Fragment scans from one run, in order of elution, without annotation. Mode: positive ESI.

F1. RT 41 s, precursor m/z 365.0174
215.023: 100; 203.053: 71; 185.042: 49; 204.027: 36; 263.012: 29; 197.015: 27; 281.150: 26; 281.034: 23; 244.997: 22; 219.021: 21; 201.007: 19; 233.037: 17; 173.012: 17; 213.007: 14; 214.014: 14; 237.047: 13; 186.992: 12; 194.997: 12; 329.177: 10; 175.030: 10; 155.004: 9; 295.054: 9

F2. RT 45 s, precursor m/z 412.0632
412.064: 100; 252.971: 19; 234.992: 6; 247.024: 5; 158.975: 5; 105.071: 4; 295.989: 4

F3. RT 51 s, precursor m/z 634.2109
166.050: 100; 208.061: 78; 138.055: 46; 346.093: 46; 317.077: 40; 314.064: 34; 291.090: 28; 258.076: 27; 387.081: 26; 139.041: 26; 152.073: 24; 263.095: 22; 318.103: 22; 276.090: 19; 382.123: 19; 290.108: 17; 216.069: 17; 304.086: 16; 364.109: 16; 331.099: 16; 525.177: 16; 167.055: 16

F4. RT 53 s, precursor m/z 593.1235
382.075: 100; 185.042: 84; 231.048: 43; 203.053: 23; 383.088: 17; 365.078: 4; 147.031: 3

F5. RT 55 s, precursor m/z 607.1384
396.090: 100; 140.068: 34; 397.094: 23; 231.047: 17; 185.043: 15; 161.023: 13; 234.041: 4

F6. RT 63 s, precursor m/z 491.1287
418.111: 100; 161.022: 50; 330.100: 42; 329.084: 35; 491.130: 33; 340.081: 29; 419.122: 23; 192.066: 17; 386.089: 13; 163.040: 12; 403.117: 7; 455.110: 6; 160.038: 6; 147.047: 6; 162.055: 6; 331.104: 5; 368.081: 5; 341.085: 5; 162.025: 4; 164.173: 4; 126.158: 3

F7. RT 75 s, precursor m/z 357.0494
237.028: 100; 219.021: 96; 329.054: 79; 147.044: 63; 98.976: 19; 330.063: 11; 311.048: 10; 220.938: 10; 138.056: 9; 232.996: 8; 268.996: 8; 90.977: 8; 166.051: 7; 238.034: 7; 220.023: 7; 189.009: 6; 128.988: 6; 255.043: 6; 161.014: 5; 170.998: 5; 110.977: 5; 88.941: 5

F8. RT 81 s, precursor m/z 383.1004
323.087: 100; 383.100: 41; 185.042: 39; 338.087: 26; 324.092: 25; 138.056: 20; 221.046: 18; 166.052: 7; 261.090: 6; 361.878: 4; 286.071: 4; 339.169: 4; 239.057: 4; 377.827: 4; 232.934: 3; 146.819: 3

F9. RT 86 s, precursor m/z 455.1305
138.055: 100; 166.050: 78; 196.061: 19; 110.061: 19; 208.061: 17; 139.041: 13; 276.090: 12; 111.045: 10; 152.073: 9; 140.072: 9; 216.069: 9; 139.060: 9; 203.073: 9; 167.055: 8; 194.047: 7; 304.083: 6; 244.063: 5; 178.052: 5; 300.054: 4; 332.080: 4; 258.079: 4; 230.084: 4

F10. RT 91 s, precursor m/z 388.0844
163.039: 100; 164.043: 13; 166.050: 11; 145.029: 6; 138.055: 5; 135.044: 4

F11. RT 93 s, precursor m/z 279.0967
279.096: 100; 87.044: 49; 193.061: 37; 166.050: 30; 149.023: 11; 84.960: 9; 219.058: 8; 200.919: 7; 150.057: 7; 228.917: 6; 138.057: 6; 256.912: 5; 194.068: 5; 248.056: 4; 218.932: 4; 204.047: 4; 234.963: 3; 96.045: 2; 240.021: 2; 216.953: 2; 218.045: 2; 274.922: 2

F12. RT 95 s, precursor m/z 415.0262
163.039: 100; 132.987: 61; 234.986: 21; 119.009: 18; 86.097: 15; 225.017: 14; 145.030: 14; 200.143: 14; 164.044: 8; 201.125: 7; 166.052: 6; 223.021: 5; 305.026: 5; 384.216: 5; 283.023: 5; 147.005: 4; 196.009: 4; 127.040: 4; 168.032: 4; 86.061: 4; 135.045: 4; 104.993: 3

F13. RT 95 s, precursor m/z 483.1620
196.061: 100; 166.050: 97; 238.071: 58; 138.055: 51; 224.056: 47; 271.071: 35; 327.061: 34; 258.076: 32; 405.093: 31; 359.087: 28; 387.082: 24; 152.073: 23; 299.071: 23; 331.093: 20; 208.064: 17; 230.085: 17; 243.080: 17; 102.092: 16; 197.067: 15; 136.041: 15; 75.045: 14; 163.041: 14

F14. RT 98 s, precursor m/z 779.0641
237.007: 100; 163.039: 79; 454.997: 64; 255.018: 41; 436.995: 27; 166.052: 21; 409.013: 21; 218.999: 18; 150.993: 11; 177.009: 10; 164.044: 9; 264.989: 8; 158.998: 8; 273.033: 8; 269.149: 7; 238.015: 7; 456.005: 6; 275.025: 6; 295.016: 6; 131.003: 6; 138.056: 6; 365.018: 6

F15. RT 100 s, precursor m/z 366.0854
366.080: 100; 185.042: 25; 231.047: 9; 186.016: 8; 203.053: 8; 204.027: 4; 169.047: 3; 97.027: 3; 127.039: 2; 120.082: 2; 186.050: 2; 157.049: 2; 113.022: 2; 320.041: 2; 349.081: 2; 125.022: 2; 284.040: 2; 141.054: 2; 166.052: 2; 292.043: 2; 96.019: 2; 235.147: 2

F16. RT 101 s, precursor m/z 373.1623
147.044: 100; 148.049: 34; 166.050: 18; 86.097: 16; 194.048: 16; 165.057: 11; 148.040: 10; 163.041: 9; 201.041: 9; 119.051: 8; 123.045: 4; 195.137: 3; 203.055: 3

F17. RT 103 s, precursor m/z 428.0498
240.018: 100; 298.023: 39; 322.023: 38; 280.013: 33; 258.028: 25; 340.034: 24; 222.007: 22; 224.023: 17; 264.018: 15; 241.021: 11; 242.034: 10; 282.029: 10; 84.960: 10; 177.055: 7; 299.026: 6; 323.026: 6; 210.011: 6; 236.023: 5; 281.015: 4; 252.018: 4; 259.036: 3; 194.016: 3

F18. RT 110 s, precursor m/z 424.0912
424.085: 100; 84.960: 39; 247.986: 38; 151.002: 32; 233.992: 29; 265.997: 29; 210.008: 28; 217.994: 23; 228.022: 20; 116.967: 19; 261.987: 19; 407.006: 17; 147.046: 16; 290.070: 14; 405.057: 13; 194.015: 13; 221.990: 11; 156.079: 7; 80.946: 6; 182.014: 6; 212.043: 6; 136.041: 5

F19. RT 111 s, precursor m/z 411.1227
203.053: 100; 249.110: 65; 231.103: 17; 250.117: 13; 295.170: 7; 147.045: 6; 85.029: 5; 348.194: 5; 204.059: 4; 222.041: 3; 84.045: 3; 285.940: 3; 84.960: 3; 124.089: 3

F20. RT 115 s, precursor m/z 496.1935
171.065: 100; 166.050: 46; 226.071: 40; 147.044: 26; 157.050: 18; 194.045: 14; 138.057: 12; 153.057: 10; 271.133: 10; 111.045: 9; 167.055: 3; 83.050: 3; 150.056: 3

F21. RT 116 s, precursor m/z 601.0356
147.044: 100; 248.053: 82; 454.999: 27; 231.011: 25; 264.987: 22; 178.050: 21; 86.097: 19; 150.991: 18; 177.007: 15; 239.024: 15; 158.997: 14; 131.002: 13; 245.186: 11; 119.049: 10; 377.054: 10; 166.050: 10; 148.047: 9; 169.026: 9; 196.060: 9; 436.987: 8; 257.033: 8; 149.012: 8

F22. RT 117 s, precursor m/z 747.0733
178.050: 100; 194.045: 55; 147.044: 50; 166.050: 47; 196.061: 38; 212.055: 19; 380.097: 11; 239.023: 10; 150.055: 8; 195.049: 7; 208.061: 6; 148.047: 6; 177.007: 5; 179.054: 5; 257.037: 5; 167.055: 4; 119.051: 4; 158.998: 4; 297.033: 3; 393.016: 3; 221.016: 3; 375.131: 3

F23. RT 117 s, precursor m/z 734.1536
380.096: 100; 381.099: 18; 178.050: 14; 218.043: 7; 179.054: 6; 196.061: 5; 380.050: 4; 185.042: 3; 380.028: 3; 147.044: 3

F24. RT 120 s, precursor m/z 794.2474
224.056: 100; 196.061: 62; 242.066: 48; 194.045: 20; 166.050: 18; 225.059: 13; 181.037: 11; 212.055: 11; 197.064: 6; 243.069: 6; 153.055: 5; 137.047: 3

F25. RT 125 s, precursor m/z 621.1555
185.042: 100; 396.091: 73; 231.048: 59; 287.055: 28; 203.053: 18; 397.094: 15; 186.046: 7; 232.051: 5; 288.058: 5; 216.027: 4; 185.019: 4; 379.087: 3; 231.026: 3; 329.054: 3

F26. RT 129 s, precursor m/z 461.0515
84.960: 100; 224.023: 82; 277.997: 74; 240.018: 58; 296.007: 53; 242.034: 44; 258.029: 43; 166.050: 24; 194.013: 23; 209.000: 21; 102.970: 20; 212.023: 20; 268.013: 17; 228.018: 16; 215.023: 14; 241.024: 13; 387.050: 13; 227.010: 10; 279.001: 10; 214.015: 9; 120.981: 8; 226.040: 8

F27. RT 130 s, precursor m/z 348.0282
209.985: 100; 265.974: 37; 239.996: 37; 255.990: 35; 181.990: 33; 307.001: 22; 237.980: 21; 221.985: 18; 151.979: 15; 212.001: 15; 212.985: 13; 325.012: 11; 285.985: 11; 210.988: 11; 164.034: 10; 225.980: 9; 128.963: 9; 243.973: 9; 283.985: 8; 230.995: 7; 95.049: 7; 90.948: 7

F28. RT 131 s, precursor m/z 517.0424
136.039: 100; 266.982: 84; 165.042: 80; 271.060: 68; 224.976: 62; 209.985: 54; 195.972: 44; 272.994: 28; 254.983: 27; 265.980: 23; 225.982: 23; 166.052: 22; 240.970: 22; 235.968: 21; 282.983: 20; 213.983: 19; 242.987: 19; 150.021: 18; 249.984: 18; 257.002: 16; 239.999: 15; 345.085: 15

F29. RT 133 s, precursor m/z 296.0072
84.960: 100; 256.020: 49; 296.007: 25; 200.030: 20; 102.970: 19; 232.928: 17; 274.030: 13; 250.939: 11; 277.997: 11; 120.981: 8; 240.018: 5; 246.035: 5; 201.041: 4; 204.936: 4; 258.032: 4; 257.027: 3; 241.006: 3

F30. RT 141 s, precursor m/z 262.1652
186.149: 100; 84.960: 51; 168.138: 42; 187.152: 14; 102.970: 12; 169.144: 6; 120.982: 6; 166.052: 5; 90.978: 5; 85.029: 4

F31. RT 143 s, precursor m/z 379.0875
169.050: 100; 141.054: 56; 113.023: 54; 97.027: 53; 157.050: 51; 95.012: 47; 96.019: 40; 125.023: 40; 127.039: 39; 379.088: 23; 83.011: 22; 139.039: 12; 216.031: 11; 185.043: 10; 128.045: 10; 111.043: 10; 107.012: 9; 114.030: 9; 155.034: 8; 170.054: 8; 186.052: 7; 360.212: 7

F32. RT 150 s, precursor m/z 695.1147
377.018: 100; 219.018: 81; 649.105: 45; 158.997: 36; 631.099: 34; 395.029: 30; 201.007: 28; 161.012: 28; 203.023: 26; 177.007: 24; 185.013: 24; 143.002: 22; 485.042: 21; 378.029: 20; 632.112: 19; 98.977: 18; 347.072: 16; 237.032: 15; 419.036: 14; 650.118: 11; 359.013: 10; 215.026: 7

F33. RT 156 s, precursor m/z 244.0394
198.008: 100; 179.997: 24; 216.018: 17; 199.011: 8; 221.027: 4; 166.052: 4; 86.097: 4; 197.015: 3

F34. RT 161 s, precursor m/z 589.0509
377.018: 100; 395.029: 23; 503.050: 21; 378.022: 20; 359.008: 15; 527.049: 11; 419.029: 6; 504.052: 6; 521.062: 5; 341.003: 5; 485.048: 4; 98.976: 4; 396.040: 3; 116.987: 3; 376.952: 3; 303.054: 3; 443.038: 3

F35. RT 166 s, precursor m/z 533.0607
361.024: 100; 372.275: 46; 487.055: 33; 362.027: 21; 379.034: 19; 343.013: 16; 354.264: 11; 287.054: 8; 488.060: 8; 280.227: 8; 505.065: 8; 431.191: 5; 325.008: 4; 179.049: 4; 262.216: 4; 403.043: 3; 380.045: 3

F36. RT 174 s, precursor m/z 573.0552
361.024: 100; 487.055: 17; 379.034: 17; 362.027: 16; 343.012: 14; 140.069: 8; 511.053: 8; 488.068: 5; 360.981: 5; 403.042: 5; 505.074: 5; 116.987: 4; 287.059: 4; 98.976: 4

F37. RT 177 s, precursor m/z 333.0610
273.039: 100; 137.023: 28; 274.043: 19; 255.114: 6; 223.027: 4; 301.123: 3; 288.091: 3; 260.096: 3

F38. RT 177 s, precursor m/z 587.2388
587.235: 100; 339.051: 20; 86.061: 18; 145.062: 9; 280.157: 8; 314.146: 7; 271.045: 6; 280.104: 5; 86.097: 5; 313.125: 5; 94.023: 4

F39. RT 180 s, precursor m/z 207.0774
166.050: 100; 84.960: 64; 143.997: 32; 102.970: 14; 125.986: 12; 167.054: 11; 120.981: 5; 149.060: 3; 162.008: 3

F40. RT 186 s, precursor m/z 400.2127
140.068: 100; 400.213: 99; 265.141: 85; 268.158: 21; 353.182: 17; 225.095: 14; 206.931: 13; 250.943: 8; 266.148: 8; 265.114: 8; 382.207: 8; 325.183: 7; 135.118: 6; 232.929: 6; 111.045: 6; 86.097: 5; 321.307: 5; 129.056: 5; 257.109: 5; 141.073: 4; 147.067: 4; 257.847: 4

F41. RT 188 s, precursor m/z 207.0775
166.050: 100; 84.960: 76; 143.997: 37; 102.970: 15; 125.986: 14; 167.054: 11; 120.981: 7; 162.008: 4; 149.060: 4

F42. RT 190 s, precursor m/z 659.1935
331.081: 100; 497.147: 29; 332.086: 23; 209.082: 15; 329.072: 12; 498.152: 8; 149.062: 4; 315.055: 4

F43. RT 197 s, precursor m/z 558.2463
231.149: 100; 393.202: 68; 263.139: 44; 394.206: 20; 232.153: 16; 309.091: 10; 264.147: 7; 208.137: 6; 166.052: 5; 413.092: 5; 231.128: 5; 393.153: 4; 395.080: 4

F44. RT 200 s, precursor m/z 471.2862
402.228: 100; 403.231: 31; 367.190: 13; 339.196: 12; 237.091: 9; 242.094: 8; 225.091: 8; 307.169: 7; 349.181: 6; 239.107: 6; 400.212: 6; 404.243: 4; 340.206: 4; 89.060: 3; 385.208: 3

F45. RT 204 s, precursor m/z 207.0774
166.050: 100; 84.960: 81; 143.997: 36; 102.970: 16; 125.986: 15; 167.054: 11; 120.981: 6; 149.060: 4; 162.008: 4

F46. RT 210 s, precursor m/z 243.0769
243.076: 100; 228.057: 11; 197.015: 5; 162.009: 3; 204.140: 2; 198.009: 2; 123.118: 2; 136.077: 1; 222.975: 1; 120.082: 1; 108.964: 1

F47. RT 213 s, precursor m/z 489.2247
489.222: 100; 429.198: 44; 397.180: 35; 377.201: 33; 398.186: 25; 341.188: 12; 140.069: 9; 194.047: 9; 430.207: 8; 369.185: 8; 347.888: 8; 250.150: 6; 90.978: 6; 280.814: 6; 88.861: 6; 172.099: 5; 118.972: 5

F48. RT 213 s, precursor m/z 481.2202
137.060: 100; 277.180: 100; 351.217: 75; 295.190: 35; 352.220: 24; 278.188: 22; 231.175: 18; 249.185: 18; 111.045: 16; 203.180: 14; 135.119: 10; 163.114: 9; 369.235: 9; 81.071: 9; 161.099: 8; 138.065: 7; 296.196: 7; 140.070: 4; 147.119: 4; 125.061: 4; 121.102: 4; 161.134: 4

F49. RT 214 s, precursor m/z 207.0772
166.050: 100; 84.960: 84; 143.997: 39; 102.970: 18; 125.986: 15; 167.054: 11; 120.981: 6; 162.007: 4; 149.060: 4

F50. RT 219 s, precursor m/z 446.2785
136.062: 100; 446.276: 35; 123.057: 8; 137.067: 5; 81.071: 4

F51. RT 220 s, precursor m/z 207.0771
166.050: 100; 84.960: 83; 143.997: 38; 102.970: 16; 125.986: 15; 167.053: 11; 120.981: 7; 149.060: 4; 162.007: 4

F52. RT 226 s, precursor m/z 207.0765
166.050: 100; 84.960: 82; 143.997: 35; 102.970: 17; 125.986: 15; 167.054: 11; 120.981: 6; 162.008: 4; 149.060: 3

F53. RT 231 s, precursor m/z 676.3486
529.294: 100; 530.300: 41; 170.100: 26; 177.036: 24; 272.123: 18; 426.271: 14; 383.996: 13; 231.045: 9; 350.009: 8; 601.324: 7; 273.130: 6; 334.223: 6; 277.219: 6; 81.071: 5; 361.721: 5; 293.703: 5; 596.194: 5; 363.724: 4; 272.214: 4

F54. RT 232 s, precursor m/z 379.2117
254.175: 100; 379.210: 27; 255.178: 7; 254.150: 5; 269.179: 4; 140.109: 4; 81.071: 4

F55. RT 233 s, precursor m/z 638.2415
638.244: 100; 312.050: 82; 349.168: 32; 383.156: 24; 201.022: 16; 331.164: 15; 330.066: 14; 255.034: 13; 509.206: 12; 365.153: 12; 219.033: 12; 294.042: 10; 240.069: 7; 620.240: 6; 268.064: 6; 346.042: 5; 313.055: 5; 563.217: 5; 222.059: 5; 350.175: 5; 609.872: 4; 384.168: 4

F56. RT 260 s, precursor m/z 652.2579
652.260: 100; 312.050: 86; 523.225: 27; 328.108: 26; 330.066: 25; 268.064: 12; 201.020: 11; 286.076: 11; 255.032: 11; 379.166: 11; 577.233: 10; 313.060: 9; 294.044: 9; 229.052: 9; 363.189: 9; 89.060: 8; 219.032: 8; 222.057: 7; 191.019: 7; 211.041: 7; 240.068: 7; 464.172: 7

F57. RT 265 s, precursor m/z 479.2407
140.068: 100; 293.211: 56; 113.001: 29; 367.254: 27; 81.071: 19; 169.028: 17; 294.218: 9; 93.071: 8; 119.087: 7; 133.103: 7; 125.097: 6; 368.254: 6; 275.206: 5; 145.103: 5; 202.127: 5; 90.977: 5; 425.020: 5; 123.118: 5; 253.148: 5; 200.242: 4; 95.086: 4; 94.108: 4

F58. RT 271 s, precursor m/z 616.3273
469.274: 100; 470.276: 37; 170.103: 15; 366.254: 14; 272.123: 12; 277.219: 9; 541.301: 6; 231.047: 6; 95.086: 5; 340.236: 4; 121.102: 4; 162.023: 4; 273.129: 4; 95.050: 3; 309.189: 3; 135.118: 3; 147.119: 3; 245.084: 3; 149.135: 3; 296.995: 3

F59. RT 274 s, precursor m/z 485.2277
373.235: 100; 374.238: 27; 485.228: 26; 134.982: 18; 469.232: 17; 350.901: 8; 342.210: 8; 200.146: 7; 275.203: 5; 391.251: 4; 398.201: 4; 293.215: 4; 105.071: 3; 95.086: 3; 220.939: 3; 447.355: 3

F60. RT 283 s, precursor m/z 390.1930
149.024: 100; 269.106: 16; 285.101: 13; 167.034: 12; 367.179: 11; 349.170: 10; 267.090: 9; 255.090: 6; 355.185: 5; 150.028: 4; 287.122: 3; 273.105: 3; 368.188: 3

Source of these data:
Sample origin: Zea mays
Instrument: Q-Exactive
Preparation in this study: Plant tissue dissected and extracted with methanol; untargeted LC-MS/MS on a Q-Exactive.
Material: corn plant tissue
Extract: methanol
Treatment: untreated control
Title: Corn-Bacillus Interaction V
